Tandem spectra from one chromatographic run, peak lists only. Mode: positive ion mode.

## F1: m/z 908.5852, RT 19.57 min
mz,intensity
891.705,43
890.530,100
873.400,28
872.655,17
862.501,10
855.620,8
852.549,16
848.661,32
823.596,11
743.561,7
724.044,13
666.611,10
650.700,7
648.621,43
613.283,14
582.011,9
305.976,9
272.183,11

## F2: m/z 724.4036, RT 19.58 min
mz,intensity
707.459,63
706.483,45
694.235,30
690.605,4
689.406,7
688.422,4
681.562,7
668.454,8
665.467,5
664.580,6
637.420,10
633.647,4
583.449,7
573.499,5
539.456,4
473.313,4
364.220,100
361.250,33

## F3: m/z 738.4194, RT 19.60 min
mz,intensity
729.532,9
721.426,46
720.394,100
703.484,23
702.494,19
694.356,10
692.477,12
682.574,11
679.359,9
678.377,10
665.323,10
637.337,83
604.531,13
597.415,17
573.468,9
553.526,14
378.305,23
361.318,10

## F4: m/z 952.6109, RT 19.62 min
mz,intensity
937.081,24
935.762,100
934.642,96
917.591,34
916.640,35
908.624,34
906.395,13
892.718,23
867.661,78
861.673,15
826.676,15
816.403,19
712.578,21
692.452,15
683.867,18
519.469,23
465.856,18
296.292,15

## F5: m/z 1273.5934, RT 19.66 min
mz,intensity
1256.029,6
1229.670,4
638.166,4
637.287,100
581.266,32
525.228,13
469.032,5

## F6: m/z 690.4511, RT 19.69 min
mz,intensity
681.598,21
673.411,17
672.476,14
655.486,10
617.348,100
616.324,5
599.356,21
569.242,3
561.261,91
543.282,7
505.201,7

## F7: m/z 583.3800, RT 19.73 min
mz,intensity
527.296,12
527.182,33
526.180,8
471.119,8
470.117,4
395.088,8
394.086,7
393.083,3
365.193,3
339.026,6
338.025,6
337.021,5
219.172,100
163.110,7

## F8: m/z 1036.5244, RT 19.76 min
mz,intensity
1036.533,100
1019.615,8
1018.661,8
1017.856,3
1006.547,2
1000.409,3
992.608,2
973.526,2
927.588,2
917.521,2
833.435,43
795.377,38
793.458,5
569.366,3
549.384,40
511.136,12
265.227,2
227.019,4

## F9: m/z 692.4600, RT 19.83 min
mz,intensity
675.421,100
674.454,57
662.483,20
657.423,21
656.502,9
637.404,15
633.381,5
632.411,30
619.382,57
618.473,22
601.425,18
563.304,42
562.309,20
545.383,6
335.315,8
291.248,9
235.122,7
183.995,24

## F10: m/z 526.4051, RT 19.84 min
mz,intensity
509.348,5
508.317,7
471.150,4
470.104,13
469.109,4
385.224,9
344.162,100
326.143,8
267.087,4
211.031,6

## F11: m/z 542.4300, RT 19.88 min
mz,intensity
525.340,5
524.368,6
523.428,4
360.169,41
359.178,100
358.179,55
341.167,3
283.096,14
282.107,43
281.107,37
197.046,3
196.059,16
195.068,21

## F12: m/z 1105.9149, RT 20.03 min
mz,intensity
1088.619,43
1087.607,100
1070.794,19
1060.481,13
1050.524,13
1049.387,38
1047.686,26
1045.717,12
1036.663,17
1034.781,12
1032.517,18
987.637,15
924.587,17
916.664,13
866.858,18
824.468,24
705.444,13
609.355,13

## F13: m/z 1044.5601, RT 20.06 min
mz,intensity
1027.542,27
1026.535,6
1009.548,4
929.471,7
911.532,9
859.497,37
858.628,16
779.409,100
778.420,63
777.538,9
575.247,12
574.358,8
573.360,4
495.310,27
494.217,46
493.211,20
290.126,7
289.078,15

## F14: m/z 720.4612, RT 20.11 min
mz,intensity
703.498,52
702.427,62
690.356,13
685.488,24
684.458,81
674.422,22
667.453,8
664.435,16
655.425,84
647.372,15
637.509,60
629.407,8
617.503,13
599.404,21
579.507,20
535.493,14
521.314,7
184.058,100

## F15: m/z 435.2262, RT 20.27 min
mz,intensity
417.229,15
379.732,5
379.128,100
361.152,26
323.093,18
305.079,4

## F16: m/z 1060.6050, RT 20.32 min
mz,intensity
1043.749,20
1043.120,8
1004.688,5
1001.528,4
834.216,4
833.485,100
820.119,4
819.441,80
777.431,4
549.347,33
535.339,24
493.298,5
327.165,4
265.108,10
251.167,4

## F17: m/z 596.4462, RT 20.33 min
mz,intensity
596.439,27
579.309,5
578.334,8
455.330,4
414.241,35
338.152,5
337.148,100
304.217,3
293.130,4
281.096,19
237.054,7
140.966,3

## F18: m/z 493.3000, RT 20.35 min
mz,intensity
476.302,8
475.304,7
437.238,100
436.226,32
419.207,4
381.168,5
380.147,4
325.191,6
324.197,7
184.020,18

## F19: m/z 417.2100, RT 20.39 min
mz,intensity
408.175,7
400.200,6
399.266,65
389.206,56
381.359,7
361.128,100
347.191,10
335.223,15
329.210,19
315.194,15
305.137,8
297.096,11
288.250,7
164.981,9
157.038,17
129.016,46
120.029,9
119.034,16

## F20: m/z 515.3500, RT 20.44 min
mz,intensity
498.301,14
497.396,6
459.257,3
444.341,4
442.252,100
441.286,27
386.160,5

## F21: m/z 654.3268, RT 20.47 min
mz,intensity
637.373,100
636.719,13
599.289,4

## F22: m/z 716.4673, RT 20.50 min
mz,intensity
716.466,14
569.307,7
513.245,7
475.189,3
471.241,4
457.183,14
415.171,11
365.193,25
309.131,43
285.270,5
284.265,14
283.261,12
256.258,4
184.072,100
133.085,12
133.064,5

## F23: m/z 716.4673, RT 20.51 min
mz,intensity
699.499,20
698.454,11
681.476,4
643.229,13
625.440,3
587.288,100
586.146,4
569.322,14
531.232,27
475.232,4
184.031,3

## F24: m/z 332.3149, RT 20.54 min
mz,intensity
332.318,100
314.286,12
313.363,2
296.282,1
284.280,15
270.243,2
269.272,1
261.130,1
240.256,6
122.065,19
91.074,1
74.085,1

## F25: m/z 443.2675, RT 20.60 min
mz,intensity
426.263,6
425.303,29
424.337,5
407.239,3
397.384,3
388.183,12
387.183,100
386.206,6
369.192,6
317.159,3
288.316,6

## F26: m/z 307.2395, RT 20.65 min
mz,intensity
290.209,3
289.193,8
251.043,100
201.101,54
195.063,15
145.039,17

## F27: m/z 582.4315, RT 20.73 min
mz,intensity
565.372,10
564.360,100
527.241,8
526.199,56
525.200,8
522.470,3
497.368,11
496.392,69
477.315,7
400.278,9
399.228,4
397.353,21
323.131,9
322.168,10
321.110,6
281.104,16
195.064,8

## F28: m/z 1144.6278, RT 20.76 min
mz,intensity
1128.512,4
1127.573,100
1126.251,4
1029.558,11
1011.622,6
909.530,13
879.536,56
857.524,30
839.550,16
777.589,4
741.462,9
595.364,17
573.532,5
493.358,3
475.288,4
325.293,6
289.196,9

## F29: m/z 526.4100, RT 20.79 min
mz,intensity
526.406,100
482.380,1
478.385,5
344.204,9
326.194,2
267.157,9
211.095,38
195.136,3
186.076,2
185.076,5
184.072,17
104.070,5

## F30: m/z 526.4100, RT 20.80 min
mz,intensity
526.407,100
509.356,6
508.352,22
507.376,23
490.396,1
482.379,8
478.399,7
470.198,2
385.259,5
344.181,22
326.170,3
270.194,1
267.099,19
211.043,39
195.064,2
186.037,3
185.029,7
184.030,21

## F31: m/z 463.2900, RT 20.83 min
mz,intensity
445.268,56
407.225,100
389.216,65
351.148,4

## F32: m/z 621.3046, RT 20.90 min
mz,intensity
603.405,4
566.259,28
565.248,100

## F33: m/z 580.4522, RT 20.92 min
mz,intensity
571.516,7
562.377,9
537.284,6
525.140,43
398.210,33
336.269,7
321.159,100
265.075,5
184.016,4

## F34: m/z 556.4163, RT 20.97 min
mz,intensity
556.416,100
539.375,27
538.306,22
512.477,4
500.355,18
430.346,9
415.257,49
374.184,25
361.229,7
360.251,33
304.244,17
297.116,100
288.267,4
286.192,5
270.232,19
256.223,5
241.025,6
195.069,12

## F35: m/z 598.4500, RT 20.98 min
mz,intensity
598.454,100
550.433,2
339.204,29
338.202,52
337.198,33
305.285,4
304.282,3
283.141,10
282.140,24
281.136,24
257.264,2
256.261,2
238.114,4
237.110,4
143.058,2
142.057,7
141.053,21
97.028,3

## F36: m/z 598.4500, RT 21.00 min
mz,intensity
581.443,100
580.356,21
563.403,3
542.368,5
538.463,4
416.237,3
371.139,10
339.163,82
338.165,100
337.162,55
305.218,3
304.270,3
283.181,13
282.080,19
281.089,16
184.002,3
142.003,3
140.971,4

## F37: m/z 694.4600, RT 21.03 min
mz,intensity
677.501,10
676.425,15
524.350,3
184.005,100

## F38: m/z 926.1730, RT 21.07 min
mz,intensity
909.115,11
665.524,4
570.105,11
552.131,100
339.976,8

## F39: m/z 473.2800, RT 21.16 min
mz,intensity
455.286,21
417.233,21
399.207,6
389.243,100
323.136,5
311.121,21

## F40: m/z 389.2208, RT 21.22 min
mz,intensity
372.141,10
371.236,58
370.329,15
361.326,7
353.183,12
343.231,7
334.215,5
333.167,100
332.243,83
329.280,5
319.174,7
315.170,50
314.236,7
298.267,19
288.277,6
270.252,10
269.224,8
129.039,34

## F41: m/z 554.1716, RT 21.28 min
mz,intensity
538.067,5
537.411,100
536.334,88
518.410,5
511.359,6
510.384,7
498.359,6
413.285,50
372.215,70
358.239,6
356.302,6
327.163,7
295.120,73
286.328,5
284.258,7
270.240,11
267.237,4
197.166,6

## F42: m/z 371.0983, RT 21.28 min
mz,intensity
355.067,8
338.181,4
315.157,32
313.177,16
299.059,10
285.007,100
281.049,5
268.976,8
266.997,8
149.043,5
91.057,16

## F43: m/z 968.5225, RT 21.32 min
mz,intensity
951.492,58
950.603,20
933.487,4
924.561,5
895.312,4
857.458,45
853.592,4
835.602,6
817.345,17
708.607,5
703.441,100
573.275,16
546.492,6
493.287,6
419.342,7
289.186,5

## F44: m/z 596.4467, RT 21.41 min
mz,intensity
596.447,94
548.427,4
337.198,100
304.282,9
293.172,5
286.272,3
281.136,66
256.261,5
237.110,14
209.115,3
141.053,35
97.028,3

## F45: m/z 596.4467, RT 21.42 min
mz,intensity
579.441,3
578.400,10
540.420,3
414.243,4
338.180,7
337.181,100
304.230,5
281.105,20
141.004,3

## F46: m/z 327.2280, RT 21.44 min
mz,intensity
310.250,18
309.232,100
308.244,25
299.340,25
298.284,42
291.245,8
285.253,10
281.199,11
271.126,62
265.251,6
257.220,6
253.132,8
250.986,19
245.184,10
229.138,5
215.076,15
211.245,6
135.041,7

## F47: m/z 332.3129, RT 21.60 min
mz,intensity
332.311,100
314.303,8
284.292,75
270.277,3
240.267,13
122.080,34
118.085,9
91.054,9

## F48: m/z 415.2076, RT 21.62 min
mz,intensity
397.241,8
359.203,3
295.085,28
279.079,4
277.077,7
270.235,5
133.023,5
126.988,7
119.039,100

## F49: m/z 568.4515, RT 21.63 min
mz,intensity
568.453,100
551.392,16
550.423,40
524.486,3
512.314,2
358.175,24
342.215,2
314.312,2
309.184,1
298.266,3
281.107,28
225.038,13
184.010,1
181.020,3
163.043,2

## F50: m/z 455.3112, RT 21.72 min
mz,intensity
437.319,5
399.243,100
398.405,3
385.292,22
303.211,6
233.129,16

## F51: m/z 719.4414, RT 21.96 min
mz,intensity
689.274,3
656.414,10
600.362,20
590.115,6
544.286,100
534.174,20
516.195,12
488.229,19
478.089,6

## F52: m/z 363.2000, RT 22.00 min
mz,intensity
363.202,100
327.227,32
307.107,42
251.045,53

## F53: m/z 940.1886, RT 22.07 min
mz,intensity
923.121,11
584.140,12
566.145,100
339.963,7

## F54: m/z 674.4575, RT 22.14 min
mz,intensity
667.493,3
657.898,6
596.934,8
527.301,4
524.969,3
477.046,4
433.183,7
415.174,15
352.200,4
323.182,10
307.187,15
267.120,22
251.126,18
223.961,3
221.114,4
215.085,4
184.072,100
165.054,7

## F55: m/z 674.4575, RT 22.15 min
mz,intensity
674.452,12
657.398,20
656.321,21
644.621,9
639.438,6
601.270,28
583.336,3
545.238,100
533.447,5
527.349,5
489.173,32
433.138,3
183.986,6

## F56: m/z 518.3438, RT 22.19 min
mz,intensity
507.728,12
501.414,49
500.389,100
499.446,10
488.512,10
483.304,18
482.440,9
472.290,32
462.221,59
461.219,33
459.286,46
445.210,35
444.325,9
443.310,13
389.183,13
382.274,11
280.210,9
262.271,48

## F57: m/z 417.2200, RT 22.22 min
mz,intensity
399.240,22
389.925,4
389.208,81
375.167,5
361.147,100
347.138,7
323.099,4
311.126,7
305.091,3
297.106,6
129.971,4
129.032,35

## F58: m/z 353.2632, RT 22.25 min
mz,intensity
336.252,46
335.258,100
334.335,5
325.223,21
317.222,9
315.228,5
311.167,7
309.245,6
307.181,5
297.133,61
293.180,4
283.201,5
279.159,9
271.098,28
269.213,4
241.028,8
215.059,5
175.130,4

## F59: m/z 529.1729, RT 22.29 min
mz,intensity
512.159,87
511.495,50
510.403,15
493.323,5
473.250,100
472.236,7
456.262,11
455.272,30
403.218,5
388.253,11
387.239,12
339.983,7
332.229,6
329.095,5
315.145,5
270.211,6
269.173,5
155.046,7

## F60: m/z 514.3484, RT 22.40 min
mz,intensity
514.356,17
505.528,4
497.305,35
496.506,15
495.577,6
469.310,5
458.264,6
444.393,5
443.350,10
441.201,100
399.335,7
385.187,6
288.245,6
271.223,6
270.213,23

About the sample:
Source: Homo sapiens
Instrument: LTQ Orbitrap Velos
Study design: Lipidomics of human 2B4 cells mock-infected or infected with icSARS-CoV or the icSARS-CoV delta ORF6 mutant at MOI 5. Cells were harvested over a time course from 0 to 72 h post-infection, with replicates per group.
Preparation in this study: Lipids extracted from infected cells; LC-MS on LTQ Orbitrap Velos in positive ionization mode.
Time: 0 h post-infection
Method: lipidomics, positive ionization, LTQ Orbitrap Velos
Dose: MOI 5
Strain: 2B4
Treatment: icSARS-CoV delta ORF6 mutant infection
Material: cells
Data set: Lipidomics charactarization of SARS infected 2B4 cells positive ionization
